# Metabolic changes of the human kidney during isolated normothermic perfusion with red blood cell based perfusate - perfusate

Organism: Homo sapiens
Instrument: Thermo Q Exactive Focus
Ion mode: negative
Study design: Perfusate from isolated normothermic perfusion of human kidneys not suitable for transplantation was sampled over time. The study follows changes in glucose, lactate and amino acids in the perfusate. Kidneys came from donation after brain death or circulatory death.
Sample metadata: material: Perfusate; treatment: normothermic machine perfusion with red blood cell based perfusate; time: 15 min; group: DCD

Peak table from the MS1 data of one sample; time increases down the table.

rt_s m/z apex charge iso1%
769 198.965 1.5e5 - -
769 82.003 8.7e4 - -
769 117.056 3.8e4 - -
769 188.939 2.4e5 - -
769 165.951 5.5e4 - -
769 159.939 4.2e4 - -
769 466.014 1.3e5 - -
769 293.926 5.0e4 - -
769 166.957 4.0e4 - -
769 325.184 3.4e4 - -
770 115.007 2.6e5 - -
770 114.980 3.3e4 - -
770 123.021 6.4e4 - -
770 135.030 3.9e4 - -
770 343.820 3.9e4 - -
770 274.887 3.8e4 - -
770 142.245 3.7e4 - -
770 354.892 3.3e4 - -
770 187.072 3.3e4 - -
770 474.046 3.1e4 - -
770 174.899 7.1e4 - -
770 143.999 6.5e4 - -
770 138.999 3.1e4 - -
771 175.019 2.6e5 - -
771 178.963 4.9e4 - -
771 88.012 3.2e4 - -
771 188.059 3.1e4 - -
771 132.868 9.3e4 - -
771 157.994 8.8e4 - -
771 214.911 4.6e4 - -
772 174.895 2.8e5 - -
772 115.007 2.7e5 - -
772 172.088 3.8e4 - -
772 145.077 3.1e4 - -
772 117.929 9.1e4 - -
772 123.021 8.9e4 - -
772 329.030 5.5e4 - -
772 164.011 4.4e4 - -
772 274.916 1.8e5 - -
772 143.023 8.2e4 - -
772 681.968 5.3e4 - -
772 151.040 4.3e4 - -
772 344.319 3.7e4 - -
772 253.217 3.3e4 - -
773 178.980 3.6e4 - -
773 169.011 3.4e4 - -
773 103.004 7.3e4 - -
773 156.893 4.4e4 - -
773 304.079 3.1e4 - -
773 140.974 1.7e5 - -
773 134.865 5.2e4 - -
773 179.056 3.3e4 - -
773 414.087 3.2e4 - -
774 370.061 1.7e5 - -
774 229.119 9.9e4 - -
774 486.021 3.7e4 - -
774 161.108 3.1e4 - -
774 161.045 2.3e5 - -
774 122.033 4.0e4 - -
775 141.063 2.0e5 - -
775 162.041 8.8e4 - -
775 235.953 6.4e4 - -
775 141.052 5.7e4 - -
775 205.071 5.4e4 - -
775 159.030 3.6e4 - -
775 191.056 8.2e4 - -
775 143.035 3.3e4 - -
775 128.035 1.5e5 - -
775 87.045 4.5e4 - -
775 132.030 4.4e4 - -
775 75.009 3.8e4 - -
775 166.957 3.6e4 - -
776 140.971 2.3e5 - -
776 145.051 4.7e4 - -
776 272.923 3.8e4 - -
776 301.927 3.2e4 - -
776 289.104 2.9e5 1 14
776 287.082 1.8e5 - -
776 247.990 1.7e5 - -
776 177.040 1.5e5 - -
776 239.016 9.4e4 - -
776 189.077 9.1e4 - -
776 605.955 4.0e4 - -
776 76.979 3.9e4 - -
776 149.109 3.6e4 - -
777 233.154 9.8e4 - -
777 174.041 4.1e4 - -
777 134.973 1.4e5 - -
777 115.007 2.8e5 - -
777 175.017 2.7e5 - -
777 133.014 2.3e5 - -
777 315.041 2.2e5 1 13
777 163.024 1.1e5 - -
777 176.064 7.6e4 - -
777 221.066 3.5e4 - -
778 308.060 1.3e5 - -
778 158.127 3.2e4 - -
778 343.820 3.1e4 - -
778 192.911 3.1e4 - -
778 190.035 7.1e4 - -
778 256.905 4.0e4 - -
778 353.010 3.6e4 - -
778 109.029 3.1e4 - -
778 289.076 2.3e5 1 13
778 157.050 1.4e5 - -
778 193.023 1.4e5 - -
778 158.046 7.3e4 - -
778 358.107 5.8e4 - -
778 79.957 3.5e4 - -
779 166.022 1.8e5 - -
779 205.035 1.5e5 - -
779 270.062 5.7e4 - -
779 287.397 5.6e4 - -
779 125.900 4.2e4 - -
779 189.040 3.4e4 - -
779 115.007 2.9e5 - -
779 174.893 2.5e5 - -
779 140.971 1.8e5 - -
779 174.907 5.7e4 - -
779 207.014 5.5e4 - -
779 175.023 4.5e4 - -
779 306.875 3.2e4 - -
779 149.009 6.5e4 - -
780 140.973 1.9e5 - -
780 444.076 3.2e4 - -
781 80.975 2.4e5 - -
781 158.970 5.3e4 - -
781 141.062 1.7e5 - -
781 119.069 5.1e4 - -
781 76.979 4.7e4 - -
781 202.035 4.5e4 - -
781 128.951 3.5e4 - -
781 174.893 2.3e5 - -
782 307.876 3.4e4 - -
782 147.049 3.2e4 - -
782 194.410 6.4e4 - -
782 293.088 3.6e4 - -
782 187.098 3.3e4 - -
782 82.003 3.3e4 - -
782 111.009 1.5e5 - -
782 85.029 6.4e4 - -
783 156.895 3.8e4 - -
783 140.973 1.4e5 - -
783 125.900 4.3e4 - -
783 548.866 2.2e5 - -
783 196.864 4.1e4 - -
783 308.900 3.5e4 - -
784 94.990 7.8e4 - -
784 174.893 2.7e5 - -
784 140.971 1.3e5 - -
784 177.982 3.5e4 - -
784 188.966 3.1e4 - -
784 388.876 8.3e4 - -
784 172.901 8.0e4 - -
785 175.017 2.9e5 - -
785 164.011 4.9e4 - -
785 175.020 2.3e5 - -
785 140.973 1.1e5 - -
785 209.030 3.6e4 - -
785 315.254 3.1e4 - -
786 80.975 2.4e5 - -
786 141.063 9.7e4 - -
786 659.986 4.4e4 - -
786 123.989 4.6e4 - -
786 158.956 3.1e4 - -
787 80.012 8.3e4 - -
787 115.007 2.7e5 - -
787 167.057 9.7e4 - -
787 195.906 4.3e4 - -
787 125.900 4.1e4 - -
787 129.019 2.8e5 - -
787 199.957 4.1e4 - -
788 187.052 3.1e4 - -
789 272.933 1.6e5 - -
789 175.021 1.8e5 - -
789 145.051 3.5e4 - -
790 174.012 6.3e4 - -
790 111.020 4.6e4 - -
790 318.360 3.3e4 - -
790 533.067 3.3e4 - -
790 76.979 3.9e4 - -
790 98.972 3.3e4 - -
790 125.900 4.0e4 - -
790 746.808 3.4e4 - -
790 348.816 3.2e4 - -
791 174.908 4.7e4 - -
791 324.937 3.3e4 - -
791 252.944 3.1e4 - -
792 119.061 3.1e4 - -
792 130.060 3.1e4 - -
793 78.959 2.2e5 - -
793 174.895 2.8e5 - -
793 119.001 4.8e4 - -
793 125.900 5.3e4 - -
793 344.319 3.3e4 - -
794 185.154 3.6e4 - -
794 140.987 6.3e4 - -
794 146.025 3.4e4 - -
795 210.088 3.2e4 - -
795 88.988 2.4e5 - -
795 74.033 3.8e4 - -
795 115.007 2.8e5 - -
795 351.924 2.1e5 - -
795 123.022 9.8e4 - -
795 467.047 6.2e4 - -
796 406.840 3.2e4 - -
796 175.018 2.9e5 - -
796 256.939 3.6e4 - -
796 172.088 3.5e4 - -
796 174.907 5.5e4 - -
796 125.900 4.2e4 - -
797 187.098 3.7e4 - -
797 76.979 3.6e4 - -
798 78.959 2.2e5 - -
798 176.935 3.2e4 - -
799 175.020 2.8e5 - -
799 174.899 7.1e4 - -
799 141.062 6.2e4 - -
800 103.004 6.0e4 - -
800 196.915 5.2e4 - -
800 200.953 1.1e5 - -
800 76.970 5.5e4 - -
800 138.935 3.8e4 - -
801 125.900 4.0e4 - -
801 80.012 5.3e4 - -
803 88.988 2.2e5 - -
803 105.019 1.1e5 - -
803 156.894 4.4e4 - -
803 175.005 5.4e4 - -
803 119.000 4.7e4 - -
804 78.958 2.8e5 - -
804 174.895 2.7e5 - -
804 140.972 5.2e4 - -
804 444.032 2.6e5 - -
805 141.062 5.3e4 - -
805 125.900 3.8e4 - -
805 175.020 2.5e5 - -
806 156.894 3.6e4 - -
806 140.986 5.9e4 - -
807 352.924 1.9e5 - -
807 87.045 3.3e4 - -
807 201.123 3.2e4 - -
807 119.069 5.1e4 - -
807 276.886 3.7e4 - -
808 175.020 2.3e5 - -
808 156.893 3.5e4 - -
808 125.900 4.0e4 - -
808 87.045 3.9e4 - -
808 161.108 3.1e4 - -
809 174.892 2.0e5 - -
809 78.958 2.8e5 - -
809 76.979 3.7e4 - -
810 111.000 5.9e4 - -
810 348.104 1.1e5 - -
811 96.977 6.3e4 - -
813 175.018 2.6e5 - -
813 78.958 2.6e5 - -
814 272.924 1.2e5 - -
814 125.900 3.8e4 - -
815 463.044 1.3e5 - -
815 88.040 4.4e4 - -
815 80.975 1.9e5 - -
815 156.893 3.7e4 - -
816 145.077 3.3e4 - -
817 125.900 4.1e4 - -
817 140.972 3.9e4 - -
818 145.051 3.5e4 - -
819 175.006 5.1e4 - -
819 76.970 5.6e4 - -
820 78.958 2.7e5 - -
820 638.006 7.9e4 - -
821 96.977 6.8e4 - -
822 80.975 1.9e5 - -
822 140.986 5.5e4 - -
822 141.063 3.5e4 - -
823 119.069 5.3e4 - -
825 154.966 3.5e4 - -
825 76.970 5.7e4 - -
826 125.900 4.1e4 - -
826 78.958 2.3e5 - -
827 76.979 3.2e4 - -
828 174.893 2.0e5 - -
828 74.033 3.7e4 - -
829 125.900 3.9e4 - -
830 151.061 3.1e4 - -
830 583.975 5.3e4 - -
830 322.055 3.5e4 - -
832 117.019 6.7e4 - -
834 201.413 3.4e4 - -
834 78.959 2.3e5 - -
835 113.024 3.1e4 - -
835 76.970 5.3e4 - -
836 125.900 4.6e4 - -
836 123.022 9.5e4 - -
839 445.034 4.1e4 - -
839 125.900 4.1e4 - -
839 156.895 3.3e4 - -
840 78.958 2.4e5 - -
841 175.020 2.0e5 - -
842 78.958 2.2e5 - -
842 125.900 4.5e4 - -
842 174.895 2.4e5 - -
842 140.972 3.4e4 - -
843 175.005 5.1e4 - -
843 119.071 4.3e4 - -
843 76.979 3.1e4 - -
843 141.062 3.5e4 - -
844 76.970 5.7e4 - -
845 78.958 2.5e5 - -
845 293.176 3.1e4 - -
845 125.900 5.0e4 - -
846 117.019 7.5e4 - -
846 175.020 1.9e5 - -
848 174.900 6.5e4 - -
848 125.900 4.0e4 - -
849 76.970 5.8e4 - -
849 175.018 2.3e5 - -
849 119.069 5.2e4 - -
850 78.959 2.0e5 - -
850 118.999 4.9e4 - -
852 175.017 2.1e5 - -
852 140.986 6.6e4 - -
853 76.970 6.1e4 - -
855 125.900 4.1e4 - -
856 123.902 1.2e5 - -
856 80.975 1.6e5 - -
856 90.028 5.3e4 - -
857 175.019 2.1e5 - -
857 174.892 1.0e5 - -
857 119.070 5.0e4 - -
858 159.078 3.4e4 - -
858 96.977 7.0e4 - -
858 145.050 3.3e4 - -
859 174.892 9.6e4 - -
861 174.895 2.2e5 - -
861 119.000 5.1e4 - -
861 156.894 3.3e4 - -
862 175.006 3.7e4 - -
862 175.017 1.9e5 - -
863 174.891 7.2e4 - -
863 125.900 3.9e4 - -
866 78.959 1.5e5 - -
866 105.019 1.3e5 - -
866 174.892 9.4e4 - -
867 125.900 4.2e4 - -
867 174.906 4.4e4 - -
868 78.958 2.2e5 - -
869 174.906 3.7e4 - -
869 175.019 2.2e5 - -
869 125.900 3.4e4 - -
870 76.970 6.5e4 - -
870 197.942 3.4e4 - -
870 119.069 5.1e4 - -
871 175.015 7.9e4 - -
871 96.977 7.4e4 - -
872 119.070 4.4e4 - -
873 174.895 2.1e5 - -
873 78.959 1.3e5 - -
873 119.000 5.0e4 - -
873 125.900 4.5e4 - -
875 78.958 2.2e5 - -
875 175.020 1.8e5 - -
875 76.970 5.2e4 - -
876 175.017 2.0e5 - -
876 187.098 3.1e4 - -
876 105.019 1.2e5 - -
876 175.007 3.7e4 - -
877 174.899 4.6e4 - -
877 174.908 5.4e4 - -
878 174.893 1.8e5 - -
878 96.977 7.5e4 - -
878 85.029 5.6e4 - -
879 76.970 5.8e4 - -
879 84.009 5.1e4 - -
879 119.070 4.8e4 - -
879 175.020 1.5e5 - -
880 174.894 2.0e5 - -
880 119.000 4.7e4 - -
880 125.900 3.9e4 - -
881 332.909 1.0e5 - -
881 136.991 6.3e4 - -
881 174.899 5.8e4 - -
881 175.007 3.7e4 - -
882 175.018 2.1e5 - -
882 125.900 4.1e4 - -
883 174.907 3.6e4 - -
883 78.958 2.1e5 - -
883 88.988 1.7e5 - -
884 174.892 1.4e5 - -
885 174.894 2.0e5 - -
885 119.000 4.9e4 - -
885 175.005 4.0e4 - -
887 119.070 4.7e4 - -
888 272.888 1.2e5 - -
888 76.970 5.4e4 - -
890 78.958 1.9e5 - -
890 175.019 1.9e5 - -
890 174.891 7.1e4 - -
890 174.899 5.5e4 - -
891 84.009 4.7e4 - -
